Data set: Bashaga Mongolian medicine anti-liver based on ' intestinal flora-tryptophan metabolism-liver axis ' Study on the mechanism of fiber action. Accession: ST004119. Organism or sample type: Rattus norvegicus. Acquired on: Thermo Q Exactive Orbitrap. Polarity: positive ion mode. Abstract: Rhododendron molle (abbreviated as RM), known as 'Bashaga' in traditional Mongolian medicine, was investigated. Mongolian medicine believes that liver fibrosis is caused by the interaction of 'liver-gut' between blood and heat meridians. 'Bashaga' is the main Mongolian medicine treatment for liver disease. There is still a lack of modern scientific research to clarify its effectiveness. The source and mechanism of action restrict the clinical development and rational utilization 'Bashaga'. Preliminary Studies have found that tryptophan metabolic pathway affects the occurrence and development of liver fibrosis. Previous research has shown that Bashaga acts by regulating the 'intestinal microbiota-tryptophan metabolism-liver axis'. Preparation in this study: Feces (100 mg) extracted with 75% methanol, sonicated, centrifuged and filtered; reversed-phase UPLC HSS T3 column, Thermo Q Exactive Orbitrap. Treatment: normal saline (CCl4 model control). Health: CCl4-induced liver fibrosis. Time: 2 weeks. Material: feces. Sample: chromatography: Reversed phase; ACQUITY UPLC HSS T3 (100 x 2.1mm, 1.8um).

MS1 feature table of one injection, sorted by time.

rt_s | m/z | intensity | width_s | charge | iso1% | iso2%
431 | 123.117 | 2.6e5 | 13 | - | - | -
431 | 895.450 | 2.5e5 | 11 | - | - | -
431 | 404.283 | 2.5e5 | 9 | - | - | -
431 | 446.309 | 2.4e5 | 9 | - | - | -
431 | 289.216 | 2.1e5 | 17 | - | - | -
431 | 317.248 | 2.0e5 | 13 | - | - | -
431 | 495.330 | 1.9e5 | 13 | - | - | -
431 | 558.384 | 1.8e5 | 20 | - | - | -
431 | 354.932 | 1.4e5 | 54 | - | - | -
431 | 527.850 | 1.3e5 | 54 | - | - | -
434 | 347.222 | 1.1e6 | 11 | - | - | -
434 | 267.137 | 8.3e5 | 9 | - | - | -
434 | 333.243 | 5.3e5 | 9 | - | - | -
434 | 890.495 | 5.1e5 | 11 | 1 | 32 | -
434 | 296.637 | 4.5e5 | 9 | - | - | -
434 | 510.212 | 4.3e5 | 9 | - | - | -
434 | 746.489 | 3.9e5 | 15 | 1 | 43 | -
434 | 383.332 | 3.8e5 | 33 | - | - | -
434 | 197.154 | 3.8e5 | 11 | - | - | -
434 | 323.222 | 3.4e5 | 7 | - | - | -
434 | 311.222 | 3.1e5 | 13 | - | - | -
434 | 497.324 | 3.0e5 | 9 | - | - | -
434 | 601.312 | 2.9e5 | 13 | - | - | -
434 | 504.309 | 2.0e5 | 17 | - | - | -
434 | 139.112 | 1.6e5 | 37 | - | - | -
436 | 277.216 | 2.2e6 | 11 | 1 | 18 | -
436 | 295.227 | 1.2e6 | 11 | 1 | 21 | -
436 | 333.204 | 9.0e5 | 11 | - | - | -
436 | 275.201 | 4.7e5 | 17 | - | - | -
436 | 407.295 | 4.5e5 | 9 | - | - | -
436 | 371.259 | 4.4e5 | 7 | - | - | -
436 | 191.107 | 1.8e5 | 61 | - | - | -
436 | 733.362 | 1.5e5 | 26 | - | - | -
438 | 452.323 | 1.7e5 | 17 | - | - | -
440 | 237.222 | 1.9e6 | 9 | 1 | 16 | -
440 | 255.232 | 1.6e6 | 9 | 1 | 19 | -
440 | 219.211 | 7.4e5 | 9 | - | - | -
440 | 728.407 | 6.3e5 | 28 | 1 | 41 | -
440 | 112.520 | 3.4e5 | 11 | - | - | -
440 | 385.347 | 3.3e5 | 11 | - | - | -
